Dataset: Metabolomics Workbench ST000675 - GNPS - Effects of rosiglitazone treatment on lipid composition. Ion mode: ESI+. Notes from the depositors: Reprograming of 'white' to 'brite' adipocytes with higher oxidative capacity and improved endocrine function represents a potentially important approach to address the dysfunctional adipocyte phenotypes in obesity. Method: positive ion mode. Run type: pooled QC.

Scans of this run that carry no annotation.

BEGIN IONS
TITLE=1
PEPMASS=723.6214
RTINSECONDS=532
723.6205 100
632.6277 24
706.5010 16
59.0655 8
520.4418 7
650.6470 5
426.3700 5
506.4244 5
74.0997 4
264.2664 4
575.4998 4
663.4428 4
608.5707 3
282.2737 3
614.6242 2
552.4877 2
452.3788 2
425.3606 2
580.3677 2
102.1282 2
411.3480 2
650.6171 2
88.1180 1
519.4311 1
435.3442 1
603.5125 1
252.2585 1
548.4593 1
END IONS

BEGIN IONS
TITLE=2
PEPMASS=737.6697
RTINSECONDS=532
88.1139 100
632.6323 64
439.3669 55
604.5253 50
438.3611 47
440.3728 37
437.3540 36
520.4369 34
720.6104 30
650.6417 27
522.4478 26
519.4295 25
550.4801 25
465.3840 22
436.3463 21
548.4717 21
521.4430 21
603.5222 20
466.3872 19
549.4769 18
720.5162 18
576.5002 18
464.3788 17
492.4058 15
491.3949 13
575.4938 13
264.2688 12
702.5825 12
END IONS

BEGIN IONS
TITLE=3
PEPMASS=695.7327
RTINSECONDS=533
580.5359 100
660.5991 91
396.3541 14
695.7252 11
339.2885 11
632.6371 9
340.2923 8
590.5238 7
395.3501 7
88.1137 6
678.6166 5
424.3790 4
END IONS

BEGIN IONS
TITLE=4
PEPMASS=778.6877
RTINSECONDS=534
778.6796 100
575.5004 30
88.1144 22
577.5152 8
549.4853 6
743.6268 5
521.4482 5
467.4026 3
761.6313 2
547.4676 1
505.3809 1
END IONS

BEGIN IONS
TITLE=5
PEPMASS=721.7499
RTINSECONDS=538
721.7508 100
88.1139 38
634.6494 16
686.6121 13
424.3842 3
606.5551 2
337.2740 2
338.2775 2
423.3798 2
266.2829 2
576.5015 2
704.6264 2
616.6432 2
END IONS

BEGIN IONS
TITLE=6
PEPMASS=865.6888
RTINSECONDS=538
830.7293 100
865.6894 54
574.4904 48
576.5062 44
550.4890 41
548.4732 24
573.4866 22
575.5025 21
848.7413 20
549.4863 18
602.5188 18
547.4687 16
812.7217 8
601.5171 8
829.7307 4
END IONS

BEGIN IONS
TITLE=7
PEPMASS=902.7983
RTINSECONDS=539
867.7350 100
575.5013 44
629.4720 31
885.7155 26
603.5308 21
605.4746 19
587.5007 18
599.5044 10
631.4924 10
585.4758 9
603.4586 9
611.4668 8
601.5142 7
275.1995 6
771.6210 5
549.4892 5
293.2115 4
605.5411 4
577.5207 4
END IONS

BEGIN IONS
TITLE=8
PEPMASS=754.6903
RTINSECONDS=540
754.6855 100
88.1133 33
523.4733 18
495.4395 14
551.4986 1
END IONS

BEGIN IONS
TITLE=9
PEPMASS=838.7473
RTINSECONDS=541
547.4701 100
549.4863 96
523.4702 95
838.7407 85
575.5013 34
803.7064 30
551.5007 28
521.4534 26
821.7154 21
577.5173 15
565.4756 9
593.5043 5
564.4674 5
550.4925 5
END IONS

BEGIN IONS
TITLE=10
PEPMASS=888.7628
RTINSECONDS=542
853.7227 100
888.7576 69
575.5012 32
615.4938 16
597.4844 16
591.4936 13
601.5131 11
573.4838 10
871.7300 9
589.4793 9
571.4700 8
835.7095 5
577.5129 5
END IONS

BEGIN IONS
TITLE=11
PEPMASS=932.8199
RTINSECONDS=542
897.7465 100
881.7530 87
633.5041 65
615.4913 61
603.5305 59
601.5143 47
605.5374 35
915.7636 33
599.5006 28
632.4901 27
879.7321 25
604.5387 24
631.4822 22
88.1136 20
617.5078 19
577.5233 16
614.4811 16
493.3882 15
659.5236 14
339.2893 10
533.4153 10
635.5221 10
641.5133 10
914.7423 8
630.4771 8
783.6445 7
929.8164 7
613.4705 7
END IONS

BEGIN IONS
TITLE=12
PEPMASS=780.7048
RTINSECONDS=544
780.6982 100
549.4828 33
88.1134 31
521.4538 30
577.5207 2
507.3999 2
END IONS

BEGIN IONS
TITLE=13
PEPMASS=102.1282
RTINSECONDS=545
102.1295 100
60.0483 39
60.0844 15
58.0695 15
74.0991 11
72.0835 3
END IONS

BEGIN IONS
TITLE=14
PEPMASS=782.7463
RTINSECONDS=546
88.1138 100
551.4938 61
523.4595 45
550.4885 40
765.6331 22
579.5231 21
89.1164 19
522.4592 18
549.4812 12
578.5228 11
309.2736 5
747.6248 5
577.5178 5
575.5137 5
509.4052 4
END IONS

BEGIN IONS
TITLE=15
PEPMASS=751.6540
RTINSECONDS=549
751.6546 100
59.0636 14
545.4559 3
495.3485 3
452.3760 2
577.5143 2
522.4443 1
473.3597 1
524.4658 1
505.4007 1
END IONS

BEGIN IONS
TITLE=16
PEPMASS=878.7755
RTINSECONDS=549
878.7709 100
843.7407 81
587.5007 35
563.5021 32
561.4855 29
601.5187 23
575.5031 20
589.5187 16
577.5208 12
861.7457 12
549.4894 8
825.7315 6
573.4909 5
605.4708 4
579.5240 4
603.5255 4
578.5252 4
605.5453 4
605.5040 4
END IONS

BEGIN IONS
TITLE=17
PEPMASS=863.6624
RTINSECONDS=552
590.4837 100
846.7213 61
589.4804 57
550.4888 53
564.4690 39
592.4990 37
549.4856 34
576.5048 31
618.5139 26
563.4644 24
566.4828 19
591.4955 19
575.4992 16
565.4803 12
617.5125 10
578.5190 8
577.5147 5
548.4708 4
END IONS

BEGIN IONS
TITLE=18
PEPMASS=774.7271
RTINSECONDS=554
756.7194 100
573.4835 71
774.7288 69
551.4901 62
575.4986 46
550.4924 36
477.3943 35
475.3765 30
757.6275 29
503.4067 28
501.3885 25
519.4365 22
601.5226 22
479.4071 21
517.4223 17
500.4868 14
587.5084 14
500.3796 12
549.4869 12
589.5193 12
739.6295 11
264.2700 11
262.2525 11
489.3974 11
520.5085 10
502.5013 10
547.4735 10
528.4077 9
END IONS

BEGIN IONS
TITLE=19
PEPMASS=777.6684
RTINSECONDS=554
777.6633 100
59.0628 9
571.4557 8
575.5014 7
760.6311 6
578.5341 3
578.5086 2
59.0707 2
177.1252 1
END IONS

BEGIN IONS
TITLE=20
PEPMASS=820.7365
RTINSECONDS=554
820.7288 100
102.1295 13
549.4875 7
547.4754 7
563.4714 5
575.5022 5
577.5275 4
561.4589 4
603.5154 3
603.5333 3
577.5026 3
88.1147 3
521.4622 2
547.4489 2
803.6555 2
564.4796 2
562.4560 2
538.5221 2
523.4683 2
74.0989 2
592.5020 1
547.5081 1
802.7474 1
521.4457 1
147.1185 1
540.5251 1
523.4482 1
509.4576 1
END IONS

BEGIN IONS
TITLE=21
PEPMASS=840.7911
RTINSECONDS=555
549.4866 100
551.5020 53
523.4716 45
577.5172 19
823.7350 18
805.7243 15
567.4914 5
579.5252 4
END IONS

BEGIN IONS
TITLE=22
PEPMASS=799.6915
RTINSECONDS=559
576.5048 100
575.5026 39
526.3940 31
502.3965 20
525.3909 18
501.3943 11
161.1326 7
END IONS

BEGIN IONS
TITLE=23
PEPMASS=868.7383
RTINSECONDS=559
577.5092 100
579.5225 71
576.5056 71
578.5204 61
551.4946 59
833.7458 45
550.4885 44
552.5047 39
553.5089 38
851.7597 32
575.5017 25
549.4845 16
595.5150 4
END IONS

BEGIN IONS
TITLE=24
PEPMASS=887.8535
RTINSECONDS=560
870.7213 100
887.8492 57
576.5051 56
852.7136 36
614.4846 34
575.5018 29
590.4840 20
613.4813 16
616.5023 11
589.4795 11
588.4741 11
88.1136 9
869.7211 9
587.4721 8
600.5077 8
574.4901 7
578.5181 7
782.7264 7
577.5162 7
757.5864 6
615.4978 6
573.4874 5
871.7385 4
END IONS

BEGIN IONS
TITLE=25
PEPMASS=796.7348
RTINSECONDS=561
796.7324 100
102.1285 45
523.4778 4
579.5388 3
549.5102 3
778.6212 3
197.0827 2
779.5361 2
88.1124 2
523.3423 2
607.5564 2
END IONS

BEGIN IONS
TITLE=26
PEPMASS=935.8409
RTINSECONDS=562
884.7747 100
602.5169 72
604.5308 69
900.7720 44
618.5095 43
603.5294 36
601.5201 29
606.5545 22
617.5132 21
644.5253 20
616.4976 19
882.7676 18
88.1138 17
615.4935 13
600.5040 13
578.5255 10
917.8001 9
605.5427 8
758.6274 7
866.7666 7
772.6600 6
800.6870 6
577.5144 5
599.5007 5
339.2894 5
628.5359 4
480.3881 4
END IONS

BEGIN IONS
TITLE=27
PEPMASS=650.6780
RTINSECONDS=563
650.6807 100
632.6660 38
282.3166 20
368.3833 7
300.3231 4
296.3334 4
268.2984 4
633.6606 2
END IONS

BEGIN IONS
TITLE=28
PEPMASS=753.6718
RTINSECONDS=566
753.6624 100
465.3959 16
521.4517 16
439.3782 14
549.4827 12
493.4219 11
479.3951 9
467.4019 8
549.5018 6
495.4470 6
577.5223 5
59.0627 4
580.5363 4
424.3479 3
499.4274 3
455.4138 3
577.5053 3
551.4951 3
551.5183 3
552.5048 2
494.4312 2
480.4157 2
59.0786 1
552.4799 1
495.4124 1
END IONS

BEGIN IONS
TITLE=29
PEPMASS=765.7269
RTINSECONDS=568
548.4727 100
468.4108 86
520.4420 85
576.5038 84
492.4112 76
467.4083 66
494.4260 53
466.3961 53
491.4077 49
547.4699 48
519.4391 46
522.4580 41
465.3923 37
575.5012 31
493.4240 30
550.4902 28
521.4545 18
604.5358 15
578.5202 12
549.4849 11
748.6505 10
263.2366 6
END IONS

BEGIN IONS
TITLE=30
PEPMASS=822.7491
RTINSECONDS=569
822.7452 100
102.1296 17
549.4853 10
563.4993 10
74.0995 6
805.7687 5
551.5008 3
577.5071 3
523.4718 3
577.5285 2
88.1138 2
524.4728 2
521.4614 1
524.5348 1
535.4744 1
591.5220 1
564.4767 1
575.5023 1
523.4937 1
804.7327 1
75.1029 1
549.3990 1
547.4663 1
END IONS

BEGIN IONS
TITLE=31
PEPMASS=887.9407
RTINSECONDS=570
576.5063 100
870.7240 93
614.4865 60
575.5011 49
852.7057 48
574.4887 38
577.5162 30
588.4708 29
602.5233 28
590.4865 27
589.4838 24
613.4804 24
578.5156 23
573.4894 22
616.4957 16
587.4668 14
550.4854 14
604.5305 11
549.4867 10
600.5115 9
603.5310 8
615.4963 8
601.5196 7
277.2149 6
597.4842 5
88.1134 5
590.5190 5
605.5265 4
END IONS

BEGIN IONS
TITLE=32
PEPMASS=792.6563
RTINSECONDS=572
494.4285 100
495.4312 86
493.4199 80
575.4941 70
520.4438 64
521.4474 64
603.5245 59
492.4131 52
574.4905 49
547.4654 36
549.4787 36
602.5216 32
775.6707 32
519.4378 31
548.4747 29
546.4598 25
577.5092 23
491.4085 19
576.5049 16
573.4863 12
518.4288 10
601.5169 7
605.5417 7
545.4563 6
757.6598 5
263.2368 4
END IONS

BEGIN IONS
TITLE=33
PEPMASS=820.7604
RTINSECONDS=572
803.7621 100
524.4726 41
564.4693 39
74.0982 35
547.4680 32
523.4670 30
521.4429 25
523.5288 22
577.5032 21
563.4614 19
785.7687 19
575.4926 18
576.5025 18
548.4646 16
549.4656 15
592.5002 15
522.4547 14
522.5319 12
591.5030 12
603.5342 12
803.6951 10
521.5139 9
549.5037 9
802.7391 8
541.5446 7
523.4460 5
547.5300 4
520.4506 4
END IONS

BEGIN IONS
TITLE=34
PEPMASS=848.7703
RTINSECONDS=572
848.7612 100
102.1283 17
575.5002 13
549.4838 10
577.5223 7
551.4999 3
603.5433 2
561.5120 2
592.4905 2
74.0975 2
591.5065 2
831.7368 2
589.5239 2
550.4979 2
590.4969 2
813.7059 1
831.7634 1
88.1129 1
831.7003 1
603.5127 1
573.4912 1
591.4839 1
592.5116 1
831.6179 1
547.4755 1
END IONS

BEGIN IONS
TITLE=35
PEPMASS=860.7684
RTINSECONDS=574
860.7586 100
549.4869 40
88.1142 27
601.5153 27
575.5022 23
603.5333 12
843.7039 9
573.4886 4
577.5107 2
547.4702 2
561.4496 2
587.4674 2
END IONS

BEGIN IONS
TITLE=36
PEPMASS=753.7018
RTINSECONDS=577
480.4125 100
578.5218 91
454.3959 65
479.4091 59
453.3919 40
494.4275 36
564.5047 31
536.4733 30
508.4452 27
577.5184 24
493.4248 18
550.4885 18
482.4303 17
538.4890 16
507.4395 14
468.4131 13
466.3987 11
535.4698 11
510.4589 10
481.4250 9
563.5018 9
522.4606 9
592.5357 8
467.4080 8
549.4883 7
465.3922 6
537.4858 6
509.4538 5
END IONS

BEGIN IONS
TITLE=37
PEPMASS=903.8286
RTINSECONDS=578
603.5331 100
821.6608 63
604.5352 40
886.7717 29
885.7913 22
601.5195 22
602.5195 17
605.5451 14
102.1286 7
868.7518 6
630.5132 6
606.5392 6
575.4973 4
868.7916 4
END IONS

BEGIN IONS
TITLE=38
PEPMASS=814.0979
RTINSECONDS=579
516.5093 100
796.7435 83
250.2550 54
591.5365 36
553.5165 35
799.6841 28
88.1100 28
88.1134 26
796.7951 14
553.5025 11
552.4777 11
545.4539 11
88.1184 5
END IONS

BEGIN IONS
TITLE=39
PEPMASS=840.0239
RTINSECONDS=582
579.5234 100
88.1141 91
580.5267 84
578.5212 51
116.1444 47
822.7227 42
89.1168 27
566.4797 19
551.4968 9
565.4727 9
552.5018 8
550.4811 8
524.4693 7
117.1469 6
524.4833 5
608.5522 5
523.4675 5
577.5093 5
594.5264 4
END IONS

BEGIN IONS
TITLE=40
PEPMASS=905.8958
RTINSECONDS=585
592.5434 100
577.5193 88
618.5206 78
573.4865 67
632.5281 63
605.5573 59
605.5260 57
631.5285 56
597.4919 56
591.5265 54
888.7788 54
571.4731 50
631.5665 47
589.5159 46
590.5253 43
870.7585 36
888.7490 36
606.5551 34
905.9000 32
578.5261 30
604.5463 28
606.5302 27
130.1600 27
887.8242 26
603.5139 24
617.5049 23
604.5266 21
576.5084 21
END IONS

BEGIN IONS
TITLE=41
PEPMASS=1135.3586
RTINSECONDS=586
1135.3563 100
309.2799 14
310.2784 6
265.2539 1
END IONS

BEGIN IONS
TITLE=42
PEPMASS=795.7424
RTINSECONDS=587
522.4509 100
521.4469 95
578.5117 90
577.5096 83
496.4414 82
497.4457 81
549.4778 64
550.4822 62
495.4328 60
523.4617 52
520.4437 51
498.4501 51
576.5042 38
524.4629 37
548.4729 32
494.4262 31
551.4914 23
552.4951 21
519.4410 14
580.5270 13
606.5443 13
579.5245 13
493.4215 11
778.6902 11
605.5448 9
575.5023 8
547.4706 7
604.5355 4
END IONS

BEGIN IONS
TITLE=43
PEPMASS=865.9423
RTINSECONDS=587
88.1132 100
592.4980 67
848.7375 54
578.5200 42
577.5168 41
591.4994 39
606.5426 37
89.1167 29
605.5461 26
552.5119 26
579.5228 21
550.4859 20
797.6584 19
580.5314 18
116.1432 17
604.5284 15
576.5005 13
551.5054 12
566.4799 11
549.4833 10
620.5316 9
117.1492 8
102.1292 7
848.7819 5
565.4918 5
574.4812 5
564.4611 4
603.5297 4
END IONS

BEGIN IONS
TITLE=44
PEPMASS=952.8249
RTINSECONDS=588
952.8157 100
102.1283 17
74.0995 2
780.7236 2
667.5386 1
793.6983 1
606.5533 1
60.0882 1
634.5645 1
605.5370 1
601.5079 1
END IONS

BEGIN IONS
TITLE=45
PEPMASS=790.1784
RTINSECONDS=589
490.5007 100
492.5179 12
252.2670 11
573.5125 9
135.1164 8
772.7444 5
772.7680 5
END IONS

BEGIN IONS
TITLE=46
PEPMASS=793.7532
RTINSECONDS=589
520.4443 100
576.5068 91
496.4443 75
548.4758 57
519.4407 56
495.4414 49
494.4294 41
522.4606 34
575.5041 32
578.5222 31
521.4563 28
493.4254 26
547.4720 25
550.4911 20
604.5390 17
577.5186 12
549.4881 10
776.6857 7
492.4130 7
524.4759 5
603.5342 4
END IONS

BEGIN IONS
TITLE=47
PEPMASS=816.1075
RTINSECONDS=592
516.5142 100
518.5372 41
798.7769 25
250.2511 22
798.7455 20
518.5201 8
488.4739 8
601.5021 4
END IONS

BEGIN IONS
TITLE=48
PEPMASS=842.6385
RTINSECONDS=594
571.4747 100
575.5006 72
842.6359 57
547.4661 45
495.4462 34
569.4489 31
543.4509 30
597.4801 29
827.7279 25
825.6733 25
521.4738 25
562.5630 21
551.5139 20
599.4844 11
599.5086 11
263.2381 11
545.4616 10
523.4836 10
543.4155 8
285.2451 7
239.2330 7
569.4617 5
END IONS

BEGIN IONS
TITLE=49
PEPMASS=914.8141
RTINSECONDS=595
914.8046 100
603.5328 56
88.1138 18
897.7456 15
615.4963 4
601.5192 3
END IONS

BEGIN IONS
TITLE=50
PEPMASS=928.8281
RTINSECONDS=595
928.8248 100
102.1291 25
74.0987 3
911.7139 1
END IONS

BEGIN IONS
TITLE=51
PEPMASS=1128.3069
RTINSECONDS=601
1128.3116 100
355.0729 16
429.0922 13
341.0164 3
221.0830 3
281.0511 3
503.1287 2
369.1332 2
415.0457 2
1111.2656 1
295.1112 1
489.0520 1
207.0334 1
503.0851 1
400.9779 1
147.0670 1
END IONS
